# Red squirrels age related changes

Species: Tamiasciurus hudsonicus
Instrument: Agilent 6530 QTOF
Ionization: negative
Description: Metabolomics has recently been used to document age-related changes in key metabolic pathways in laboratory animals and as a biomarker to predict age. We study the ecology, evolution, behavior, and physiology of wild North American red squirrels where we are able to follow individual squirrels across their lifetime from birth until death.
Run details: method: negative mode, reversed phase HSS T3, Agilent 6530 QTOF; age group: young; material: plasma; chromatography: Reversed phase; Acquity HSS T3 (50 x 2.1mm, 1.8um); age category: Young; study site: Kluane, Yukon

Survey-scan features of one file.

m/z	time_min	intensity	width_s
501.276	21.86	4.6e3	3
599.343	21.86	4.5e3	3
753.511	21.86	3.5e3	3
655.441	21.86	3.1e3	3
851.582	21.86	2.5e3	3
849.573	21.86	2.0e3	2
502.294	21.86	1.3e4	5
648.261	21.86	9.9e3	5
878.525	21.86	4.3e3	3
347.103	21.86	2.9e3	5
284.224	21.86	2.6e3	4
573.471	21.86	2.4e3	3
526.315	21.87	1.3e4	5
631.306	21.88	7.1e3	6
497.293	21.88	4.1e3	3
946.618	21.88	4.0e3	3
465.304	21.88	3.3e3	4
620.279	21.89	4.2e3	9
619.292	21.89	3.0e3	12
449.152	21.90	6.3e3	3
542.250	21.90	6.2e3	3
697.430	21.90	3.1e3	4
698.291	21.90	2.9e3	9
852.470	21.91	1.0e4	3
807.508	21.91	4.7e3	3
949.534	21.91	4.4e3	2
461.323	21.91	3.5e3	3
574.189	21.91	3.0e3	4
557.266	21.91	2.9e3	4
269.212	21.91	2.5e3	7
967.579	21.91	5.3e3	4
73.030	21.91	4.5e3	4
874.460	21.91	3.5e3	3
237.185	21.91	3.3e3	4
962.506	21.91	2.8e3	3
383.249	21.91	2.7e3	3
506.130	21.91	2.2e3	4
870.518	21.92	1.3e4	3
435.159	21.92	9.1e3	4
924.497	21.92	9.1e3	3
357.263	21.92	6.6e3	3
496.102	21.92	3.9e3	3
513.177	21.92	2.6e3	4
498.099	21.92	2.0e3	3
866.555	21.93	1.2e4	4
727.447	21.93	8.7e3	3
582.264	21.93	6.3e3	4
546.286	21.93	5.8e3	3
271.227	21.93	5.7e3	4
450.267	21.93	3.4e3	3
584.264	21.93	2.9e3	4
749.429	21.93	2.9e3	3
610.247	21.93	2.7e3	5
790.557	21.93	2.7e3	5
888.543	21.93	2.0e3	4
528.288	21.94	1.3e4	5
305.249	21.94	1.2e4	4
842.555	21.94	7.7e3	3
285.243	21.94	5.9e3	4
369.216	21.94	5.5e3	8
155.107	21.94	4.6e3	3
319.227	21.94	4.3e3	4
405.265	21.94	2.9e3	6
678.238	21.94	2.3e3	4
309.176	21.94	2.2e3	5
864.539	21.94	2.2e3	4
371.221	21.95	9.4e3	3
385.218	21.95	5.2e3	4
606.305	21.95	4.9e3	5
624.263	21.95	2.0e3	4
439.209	21.95	2.0e3	3
467.306	21.96	1.2e4	4
347.223	21.96	6.4e3	3
430.306	21.96	5.8e3	3
476.307	21.96	5.3e3	2
401.254	21.96	4.2e3	4
134.893	21.96	3.6e3	7
477.307	21.96	2.9e3	5
395.262	21.96	2.1e3	3
293.213	21.96	7.7e3	4
465.301	21.96	5.6e3	2
174.955	21.96	3.0e3	6
325.237	21.96	2.8e3	3
321.243	21.97	2.6e3	5
455.282	21.97	2.5e3	4
868.571	21.98	5.4e3	4
451.305	21.98	4.8e3	5
948.631	21.98	2.2e3	2
622.291	21.99	6.1e3	4
700.307	21.99	5.7e3	3
449.292	21.99	5.7e3	4
816.571	21.99	4.3e3	2
453.158	21.99	3.7e3	4
952.629	21.99	3.1e3	3
690.278	21.99	1.9e3	3
249.150	22.00	1.2e4	3
650.277	22.00	1.1e4	4
636.262	22.00	9.9e3	4
694.289	22.00	3.1e3	4
450.287	22.00	2.3e3	3
504.310	22.01	9.2e3	4
179.056	22.01	3.2e3	12
447.310	22.01	2.5e3	3
462.378	22.01	2.6e3	3
361.239	22.02	1.1e4	7
880.571	22.02	3.0e3	5
377.272	22.03	1.2e4	9
383.225	22.03	1.0e4	3
317.217	22.03	3.4e3	4
957.596	22.04	7.6e3	3
544.267	22.04	7.3e3	3
129.936	22.04	3.0e3	5
325.237	22.04	2.9e3	2
314.119	22.04	2.3e3	3
392.290	22.04	2.1e3	10
656.318	22.05	9.8e3	4
144.923	22.05	9.2e3	12
380.257	22.05	8.3e3	5
594.304	22.05	7.7e3	4
381.260	22.05	3.9e3	6
674.276	22.05	3.7e3	4
173.926	22.05	3.4e3	6
660.262	22.05	3.1e3	4
598.251	22.05	2.6e3	4
602.306	22.05	2.5e3	3
576.206	22.05	2.2e3	4
724.304	22.05	2.1e3	4
460.364	22.06	6.6e3	3
450.334	22.06	6.3e3	3
397.267	22.06	6.0e3	2
438.266	22.06	3.7e3	4
981.597	22.06	3.3e3	3
638.331	22.06	3.0e3	3
362.242	22.06	2.8e3	7
646.292	22.06	2.3e3	4
452.330	22.06	2.2e3	4
163.897	22.06	2.1e3	5
215.032	22.06	2.1e3	5
453.325	22.06	2.0e3	4
546.289	22.06	5.1e3	2
553.330	22.06	4.3e3	4
498.321	22.06	3.1e3	4
467.313	22.07	6.7e3	5
582.266	22.07	6.3e3	3
378.271	22.07	4.1e3	8
359.223	22.07	3.5e3	5
101.934	22.07	3.2e3	13
592.303	22.07	2.4e3	4
679.243	22.07	2.3e3	3
117.928	22.07	2.1e3	6
439.299	22.07	1.9e3	12
321.175	22.08	1.3e4	5
389.254	22.08	9.5e3	3
407.285	22.08	7.0e3	5
552.323	22.08	4.5e3	3
794.553	22.08	2.7e3	2
279.164	22.08	2.6e3	5
128.950	22.08	2.1e3	6
885.551	22.09	8.9e3	13
861.551	22.09	7.4e3	13
271.228	22.09	4.7e3	4
311.171	22.09	4.6e3	6
856.570	22.09	4.0e3	3
540.331	22.09	2.8e3	3
455.264	22.09	2.6e3	3
425.300	22.09	2.2e3	5
857.562	22.09	2.1e3	7
379.265	22.09	2.0e3	6
435.311	22.10	1.4e4	3
351.252	22.10	4.4e3	3
854.553	22.10	4.1e3	2
333.220	22.10	3.2e3	4
357.265	22.10	2.9e3	3
403.212	22.10	2.8e3	2
396.165	22.10	2.0e3	3
486.344	22.11	7.6e3	4
816.574	22.11	4.0e3	2
365.232	22.11	3.0e3	3
487.340	22.11	2.9e3	3
634.319	22.11	2.4e3	2
489.310	22.11	2.2e3	3
650.278	22.11	9.2e3	4
868.572	22.11	4.4e3	2
466.302	22.11	3.3e3	4
415.167	22.11	2.8e3	4
667.411	22.11	1.9e3	2
504.310	22.12	1.0e4	7
401.290	22.12	7.0e3	4
671.423	22.12	4.0e3	2
227.201	22.12	2.6e3	3
367.247	22.13	1.1e4	3
957.710	22.13	8.0e3	2
701.449	22.13	4.3e3	2
213.186	22.13	4.0e3	3
622.508	22.13	2.8e3	3
399.189	22.13	2.4e3	5
386.199	22.14	3.2e3	4
382.183	22.14	2.4e3	7
612.330	22.16	1.3e4	4
467.331	22.16	4.2e3	4
578.306	22.16	1.4e4	7
479.316	22.16	6.4e3	3
528.311	22.16	3.3e3	5
405.265	22.16	2.8e3	3
591.340	22.16	2.6e3	4
465.324	22.16	2.3e3	5
953.565	22.17	6.3e3	3
977.566	22.17	5.4e3	3
453.320	22.17	3.8e3	3
576.204	22.17	3.7e3	3
483.330	22.17	2.4e3	7
295.228	22.18	9.5e3	3
249.185	22.18	7.3e3	4
441.322	22.18	7.1e3	4
490.297	22.18	2.2e3	6
225.185	22.19	5.1e3	3
269.212	22.19	2.7e3	5
451.307	22.20	1.4e4	3
351.253	22.20	7.8e3	4
626.277	22.20	4.6e3	4
481.327	22.20	2.6e3	8
947.616	22.20	2.2e3	4
365.268	22.21	8.9e3	3
608.320	22.21	8.9e3	4
453.292	22.21	6.9e3	3
844.575	22.21	4.2e3	3
366.270	22.21	3.9e3	4
361.238	22.21	3.0e3	6
421.295	22.21	2.9e3	10
868.571	22.21	5.9e3	3
546.321	22.21	5.6e3	3
439.306	22.21	2.7e3	7
455.330	22.21	2.1e3	4
547.333	22.21	2.0e3	3
432.219	22.22	5.7e3	4
257.212	22.22	5.7e3	3
894.587	22.22	4.7e3	3
305.249	22.22	4.1e3	3
870.584	22.22	3.9e3	6
916.618	22.22	2.0e3	2
331.265	22.23	3.6e3	4
622.294	22.23	3.2e3	4
700.306	22.23	3.1e3	4
870.589	22.23	3.1e3	5
213.186	22.23	2.7e3	2
459.312	22.23	2.3e3	9
379.269	22.23	2.1e3	5
840.536	22.24	2.5e3	4
369.241	22.24	2.0e3	3
116.928	22.25	1.2e4	7
886.557	22.25	6.2e3	7
904.571	22.25	4.0e3	3
658.334	22.25	3.8e3	3
593.278	22.25	3.7e3	7
381.261	22.25	3.5e3	4
383.278	22.25	2.3e3	5
321.175	22.26	1.4e4	6
749.498	22.26	1.3e4	2
580.318	22.26	9.4e3	3
463.180	22.26	9.2e3	3
906.588	22.26	5.0e3	3
446.178	22.26	3.3e3	5
771.482	22.26	3.1e3	2
512.333	22.26	3.0e3	2
134.893	22.26	2.8e3	5
930.594	22.26	2.2e3	3
174.956	22.26	2.0e3	5
863.555	22.26	2.0e3	8
727.516	22.26	7.2e3	3
464.285	22.26	4.6e3	3
465.312	22.26	3.8e3	4
503.317	22.26	3.5e3	6
523.360	22.26	2.9e3	4
285.211	22.26	2.0e3	4
577.375	22.27	1.2e4	3
411.306	22.27	6.2e3	4
880.570	22.27	5.0e3	2
676.304	22.27	4.0e3	5
598.290	22.27	3.9e3	2
403.268	22.27	3.5e3	2
339.254	22.28	1.4e4	3
461.328	22.28	1.2e4	4
626.277	22.28	9.1e3	7
502.295	22.28	8.4e3	4
612.262	22.28	6.7e3	3
439.314	22.28	2.4e3	5
487.295	22.29	7.0e3	6
409.279	22.29	4.6e3	4
469.349	22.29	4.3e3	3
511.296	22.29	2.7e3	8
792.575	22.29	2.3e3	3
343.082	22.31	3.3e3	4
526.294	22.31	1.2e4	3
481.322	22.31	4.2e3	4
271.228	22.32	6.4e3	3
480.310	22.33	1.4e4	6
947.611	22.33	1.2e4	3
299.204	22.33	1.0e4	3
794.540	22.33	4.1e3	4
645.492	22.33	2.4e3	3
631.476	22.33	2.2e3	3
295.228	22.34	7.3e3	4
413.273	22.34	6.1e3	3
973.628	22.34	5.9e3	3
770.535	22.34	3.4e3	4
822.583	22.34	2.6e3	3
806.504	22.34	2.1e3	9
343.190	22.35	3.4e3	3
607.467	22.35	2.0e3	3
997.627	22.36	5.4e3	4
365.269	22.36	9.1e3	6
319.189	22.36	8.7e3	3
676.299	22.36	5.5e3	4
796.548	22.36	3.8e3	3
746.535	22.36	3.4e3	3
325.275	22.36	3.3e3	4
466.300	22.36	2.6e3	3
403.270	22.36	2.3e3	4
313.272	22.36	2.2e3	8
399.134	22.36	1.9e3	4
658.334	22.37	1.2e4	3
460.285	22.37	6.5e3	3
380.130	22.37	3.4e3	3
583.475	22.37	3.3e3	4
325.273	22.37	3.3e3	5
662.277	22.37	3.1e3	3
726.323	22.37	2.4e3	3
351.127	22.37	2.3e3	3
648.307	22.37	2.2e3	3
259.146	22.37	2.1e3	3
549.377	22.37	2.0e3	7
578.348	22.38	6.4e3	3
447.309	22.38	4.8e3	10
588.333	22.38	2.3e3	5
607.328	22.38	2.2e3	3
598.296	22.38	2.1e3	5
469.333	22.38	2.0e3	4
604.319	22.39	1.1e4	3
407.281	22.39	1.1e4	3
682.334	22.39	5.7e3	2
367.248	22.39	4.9e3	4
375.254	22.39	4.8e3	4
449.322	22.39	3.6e3	4
381.263	22.39	2.9e3	4
470.262	22.39	2.7e3	7
623.451	22.39	2.2e3	16
550.353	22.40	1.0e4	3
451.313	22.40	9.7e3	3
341.269	22.40	5.2e3	3
433.296	22.40	4.2e3	6
373.168	22.40	2.3e3	4
505.352	22.41	2.5e3	4
638.278	22.41	5.9e3	7
826.527	22.41	3.5e3	6
506.327	22.42	9.0e3	5
652.293	22.42	8.3e3	6
960.553	22.44	1.9e3	2
401.219	22.44	1.9e3	3
904.627	22.45	4.9e3	3
385.240	22.45	4.7e3	3
508.248	22.45	3.5e3	3
906.604	22.45	2.0e3	2
946.673	22.46	5.9e3	3
888.593	22.46	3.9e3	3
957.599	22.46	3.6e3	3
930.642	22.46	3.6e3	3
578.223	22.46	2.3e3	4
581.368	22.46	2.0e3	4
987.642	22.46	6.1e3	3
441.324	22.46	4.2e3	3
467.334	22.47	8.2e3	7
297.243	22.47	5.9e3	4
239.201	22.47	5.5e3	4
339.215	22.47	4.7e3	2
702.319	22.47	4.2e3	4
504.309	22.47	4.1e3	3
354.151	22.47	3.8e3	3
624.309	22.47	3.4e3	7
792.577	22.47	2.9e3	3
832.516	22.47	2.4e3	8
275.199	22.48	2.3e3	5
885.551	22.49	1.2e4	14
861.550	22.49	9.9e3	14
748.547	22.49	4.1e3	3
313.171	22.49	2.0e3	6
514.310	22.49	1.9e3	2
295.190	22.50	1.3e4	3
524.336	22.50	1.2e4	3
327.128	22.50	7.0e3	3
273.209	22.50	5.7e3	3
582.355	22.50	5.0e3	2
379.276	22.50	4.4e3	5
559.475	22.50	4.1e3	3
538.334	22.50	3.8e3	2
606.334	22.50	3.7e3	2
346.101	22.50	3.6e3	3
400.156	22.50	3.4e3	3
608.326	22.50	3.1e3	4
375.134	22.50	3.1e3	3
369.245	22.50	2.6e3	2
